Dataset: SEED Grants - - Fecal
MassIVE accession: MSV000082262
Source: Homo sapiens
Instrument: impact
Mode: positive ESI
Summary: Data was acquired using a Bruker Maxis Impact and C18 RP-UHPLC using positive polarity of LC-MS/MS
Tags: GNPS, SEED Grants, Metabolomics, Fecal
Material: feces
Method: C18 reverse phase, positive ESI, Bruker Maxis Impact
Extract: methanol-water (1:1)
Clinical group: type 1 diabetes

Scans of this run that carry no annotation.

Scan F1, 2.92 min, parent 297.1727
121.066:57 123.117:41 131.051:42 149.062:113 170.099:67 175.039:44 179.122:61 187.035:41 191.155:67 193.047:385 193.136:48 197.013:56 203.064:40 205.021:114 207.153:43 208.059:75 209.041:161 213.050:49 215.028:74 219.153:50 223.030:152 231.058:101 233.168:105 237.038:254 237.163:97 241.041:198 245.037:53 249.069:97 261.163:246 279.174:414 280.176:43 295.078:84 295.119:68 295.157:124 295.205:90 297.174:999

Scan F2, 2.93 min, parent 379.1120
175.029:45 193.043:52 195.035:115 213.047:462 231.057:999 232.060:93 241.042:47 249.069:660 250.070:92

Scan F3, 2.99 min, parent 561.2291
213.047:124 231.057:452 249.068:773 250.072:69 387.138:999 388.142:197 405.149:52

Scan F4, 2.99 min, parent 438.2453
213.047:77 231.056:140 233.070:34 249.069:195 251.126:29 263.093:31 263.131:32 265.145:63 267.160:66 436.244:38 438.245:999

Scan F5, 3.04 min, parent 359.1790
105.035:56 163.077:54 181.056:84 199.068:315 215.062:89 217.078:837 218.080:62 233.073:154 235.089:999 236.093:102 359.179:47

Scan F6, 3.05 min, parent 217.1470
83.051:77 91.055:129 93.070:62 94.043:58 98.977:70 105.044:132 107.088:79 111.046:85 117.001:62 122.040:114 124.030:58 131.003:236 133.035:56 137.062:999 138.067:68 141.025:71 149.013:210 151.043:60 155.073:134 157.020:89 160.992:73 167.027:146 169.056:173 174.004:95 174.985:55 179.002:81 181.057:138 185.055:72 187.069:55 196.009:55 197.014:192 199.067:304 203.059:123 210.019:55 215.027:217 215.063:150

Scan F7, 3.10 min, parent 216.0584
122.038:121 137.062:999 138.065:61 179.004:50 184.007:44 192.012:47 197.015:89 210.023:68

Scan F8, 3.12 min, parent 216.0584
94.042:52 122.038:147 137.062:999 138.066:66 165.997:42 179.005:62 192.012:41 197.016:84 210.023:77

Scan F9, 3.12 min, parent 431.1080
137.062:48 217.022:63 235.032:242 253.043:622 254.046:81 256.029:87 271.053:999 272.057:141 289.064:121 325.070:53

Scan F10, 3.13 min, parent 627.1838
181.052:80 235.032:139 253.042:409 254.046:50 271.053:999 272.057:124 289.064:161 431.108:384 432.112:100 449.119:191 450.121:43

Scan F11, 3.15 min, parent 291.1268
98.976:54 105.071:66 109.102:102 111.081:50 126.047:127 137.061:194 139.052:155 143.096:107 145.018:57 148.063:97 160.993:78 161.068:95 163.033:179 179.003:208 181.049:94 188.081:64 189.049:73 197.016:318 202.110:62 207.058:93 215.027:516 216.158:68 230.159:57 231.095:50 232.173:49 233.073:84 235.033:64 247.076:50 247.100:58 251.087:118 253.042:114 256.028:62 269.118:145 271.053:77 277.100:128 291.126:999

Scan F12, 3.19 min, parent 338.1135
105.034:489 136.070:265 140.073:150 149.062:162 151.044:150 161.111:305 164.074:190 167.077:178 175.124:206 177.138:148 179.007:252 181.054:388 193.135:208 195.151:181 197.014:268 215.026:384 229.044:160 234.089:162 235.098:160 259.016:222 271.098:153 294.923:351 299.098:179 304.195:252 318.188:216 319.156:203 319.205:162 320.205:394 321.174:199 321.219:176 322.216:160 323.191:208 336.158:265 336.198:295 336.219:391 338.114:999

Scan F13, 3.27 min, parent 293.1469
100.993:130 119.004:108 126.047:74 135.052:56 137.016:55 137.050:57 139.053:168 145.019:165 161.068:364 163.031:345 164.146:335 174.076:137 181.046:406 183.081:216 189.047:177 196.088:105 197.015:62 205.096:124 207.058:649 208.061:55 215.027:79 218.102:96 225.069:134 227.108:166 233.074:421 237.032:62 245.075:55 248.205:166 249.122:195 251.085:508 271.134:368 276.165:89 277.101:521 277.196:64 291.126:226 293.147:999

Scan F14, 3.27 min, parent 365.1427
137.061:254 147.046:189 149.060:110 151.043:133 151.079:175 155.109:119 161.104:136 162.072:251 164.074:108 167.071:129 167.120:102 175.075:192 179.073:121 181.051:479 187.081:153 188.079:114 235.106:102 237.034:142 243.107:142 245.071:188 251.097:125 257.077:129 291.048:148 299.084:122 303.163:123 309.068:191 320.192:318 345.136:144 347.200:111 349.168:228 349.213:157 351.220:147 363.149:234 363.193:367 363.234:350 365.143:999

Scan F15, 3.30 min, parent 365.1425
109.068:126 132.047:99 137.062:231 151.075:154 163.079:138 167.073:182 173.130:103 181.053:357 187.079:329 201.092:133 207.063:106 227.060:101 231.093:122 235.096:195 237.097:162 245.074:156 251.095:190 265.087:119 267.057:237 267.094:103 279.049:115 291.050:99 295.082:223 301.141:220 301.202:126 305.149:99 309.065:260 320.193:145 321.189:140 347.116:195 349.169:230 349.212:257 363.156:147 363.192:261 363.235:673 365.143:999

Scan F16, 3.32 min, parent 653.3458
267.161:14 337.111:101 338.115:19 653.346:999

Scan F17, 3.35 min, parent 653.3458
133.088:22 151.043:18 181.052:54 267.161:68 309.175:19 337.110:413 338.115:65 339.120:19 353.197:26 411.207:22 653.346:999

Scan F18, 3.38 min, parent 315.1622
105.035:341 136.079:46 149.062:999 150.067:72 151.041:58 163.031:52 164.073:51 165.022:63 181.052:152 189.045:44 207.059:55 227.065:61 233.074:59 245.074:101 251.086:86 263.085:75 277.101:48 315.162:132

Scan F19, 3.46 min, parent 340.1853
93.073:206 105.035:999 121.065:300 124.077:277 136.078:389 137.061:282 151.040:333 161.064:240 163.078:984 164.076:512 165.087:217 167.074:415 181.055:743 181.139:250 181.172:271 189.046:249 207.068:210 221.168:240 222.152:200 223.148:188 227.063:213 239.181:395 245.077:378 251.083:214 263.087:500 304.195:220 321.223:365 322.220:230 323.193:195 323.237:277 324.225:248 337.675:229 338.119:612 338.177:381 338.239:498 340.186:455

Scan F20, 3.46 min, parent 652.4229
89.061:136 133.088:215 177.116:102 205.092:54 307.158:184 337.112:999 337.171:51 338.116:165 339.119:43 341.165:50 351.183:86 353.199:62 367.186:40 367.217:63 467.132:52

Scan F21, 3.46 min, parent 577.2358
151.042:498 167.073:99 227.065:100 245.074:396 246.079:134 261.115:124 263.086:816 263.131:152 264.088:139 265.147:402 267.162:305 280.120:74 281.102:63 291.127:155 292.129:62 307.157:465 309.170:94 313.096:97 337.112:724 337.171:87 338.114:189 365.143:203 366.147:94 387.175:245 389.197:98 391.180:126 393.198:164 401.170:74 415.171:539 416.175:428 417.179:102 574.324:70 575.217:123 575.264:86 575.312:93 577.236:999

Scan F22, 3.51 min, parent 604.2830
227.064:93 245.074:316 263.085:616 264.089:58 415.172:999 416.176:187 417.177:42 433.182:47

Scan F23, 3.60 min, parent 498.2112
89.061:57 107.051:999 108.054:91 133.068:207 133.089:52 145.068:44 147.082:120 159.000:124 161.100:79 177.011:87 181.052:42 185.051:64 187.116:280 225.051:44 229.145:64 259.098:56 268.102:312 281.159:157 291.098:93 309.106:77 355.129:89 498.216:47

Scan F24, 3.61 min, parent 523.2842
89.061:76 133.087:43 173.081:39 207.058:34 217.109:61 251.088:51 261.135:74 277.103:41 283.157:84 305.163:89 349.191:105 393.218:91 437.243:51 481.271:30 498.263:66 498.764:41 520.276:655 520.777:408 521.277:241 521.779:42 523.283:999

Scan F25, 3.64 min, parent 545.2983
89.061:47 133.088:50 217.110:45 233.082:56 261.136:45 283.158:41 305.164:45 335.190:38 337.113:313 338.117:60 349.191:64 393.217:63 437.246:44 520.274:60 520.778:38 542.290:706 542.792:430 543.294:182 543.794:44 545.298:999

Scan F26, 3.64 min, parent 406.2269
89.062:205 105.035:136 107.050:47 133.090:181 137.066:66 149.062:98 151.042:50 161.063:54 163.032:44 163.080:52 167.075:73 177.117:78 180.104:83 181.042:44 193.093:61 206.121:62 207.058:82 209.092:45 215.027:83 225.153:65 233.082:128 251.085:112 257.111:56 267.059:48 275.127:45 277.102:93 279.138:57 321.129:43 381.711:63 389.207:55 391.208:60 403.218:153 403.720:251 404.220:133 404.250:102 406.228:999

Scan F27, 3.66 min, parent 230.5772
77.040:101 95.051:126 105.036:915 106.039:95 117.003:46 119.004:43 145.020:42 149.063:409 150.067:47 160.995:219 163.031:65 179.006:481 181.042:50 197.017:763 198.021:75 215.028:999 216.032:83

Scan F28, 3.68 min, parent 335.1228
105.036:864 106.039:67 145.020:88 149.063:217 160.995:127 163.032:223 179.006:268 181.043:128 197.017:453 207.058:138 215.028:670 216.032:43 225.070:94 230.076:999 249.049:72 267.061:377 268.064:42 285.071:491 286.073:63

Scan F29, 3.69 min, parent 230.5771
77.040:113 95.051:122 105.036:972 106.039:97 117.004:51 149.063:407 150.067:55 160.995:237 163.031:81 179.006:453 180.009:44 181.042:45 197.017:775 198.019:71 215.028:999 216.030:106

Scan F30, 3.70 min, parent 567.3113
89.061:64 133.088:72 181.054:54 217.110:33 261.136:33 305.162:37 349.191:47 393.217:58 437.245:50 481.272:35 542.287:41 564.303:622 564.805:345 565.306:161 565.807:52 567.312:999

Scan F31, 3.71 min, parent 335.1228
95.051:49 105.036:999 106.038:59 145.020:92 149.063:236 160.995:147 163.031:210 179.006:304 181.042:174 197.017:546 207.058:148 215.028:745 216.032:58 225.069:86 230.075:991 233.038:50 249.049:87 267.060:390 268.063:49 285.071:570 286.074:60

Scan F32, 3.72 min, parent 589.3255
89.061:42 133.089:52 217.110:29 261.137:37 305.163:42 349.190:38 393.218:56 437.244:46 481.271:26 564.304:37 586.316:618 586.818:365 587.319:162 587.819:47 589.325:999

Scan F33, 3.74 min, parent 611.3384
89.061:54 133.088:53 217.109:22 261.136:38 305.164:46 349.192:44 393.220:48 437.246:48 481.273:36 586.318:26 608.330:464 608.832:295 609.336:171 609.834:41 611.339:999

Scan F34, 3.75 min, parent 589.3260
89.061:65 133.089:72 217.110:32 261.137:38 305.163:42 349.191:53 393.218:65 437.245:68 481.271:37 564.304:29 586.316:537 586.818:287 587.318:136 587.820:41 589.325:999

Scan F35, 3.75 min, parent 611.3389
89.061:41 133.089:48 217.110:22 261.137:35 305.164:28 349.191:37 393.218:44 437.246:43 481.273:23 586.317:26 608.330:517 608.832:315 609.333:146 609.834:44 611.339:999

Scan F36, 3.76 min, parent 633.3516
89.061:57 133.089:57 217.109:19 261.137:39 305.164:43 349.190:50 393.217:57 437.245:65 481.273:55 525.297:23 630.344:451 630.845:275 631.346:151 631.848:44 633.352:999

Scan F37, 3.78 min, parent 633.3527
89.061:45 133.088:61 177.116:26 261.136:30 305.164:40 349.191:38 393.219:44 437.247:43 481.272:30 630.344:516 630.846:310 631.346:166 631.847:50 633.352:999

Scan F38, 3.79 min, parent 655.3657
89.061:47 133.089:75 177.115:21 217.111:20 261.137:31 267.125:25 305.165:41 337.111:33 338.117:32 349.193:43 393.218:55 413.129:38 437.245:65 481.272:47 525.300:35 652.357:476 652.859:264 653.360:164 653.862:51 655.366:999

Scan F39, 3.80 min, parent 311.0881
92.051:200 108.046:372 154.065:106 155.072:76 156.015:421 156.080:999 157.083:59 173.062:84 218.028:83 230.085:46 245.109:125 311.088:201

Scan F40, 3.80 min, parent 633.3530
89.061:28 133.089:41 261.136:21 305.165:23 349.191:26 393.219:28 437.246:39 481.272:28 630.345:466 630.846:259 631.348:128 631.848:38 633.353:999
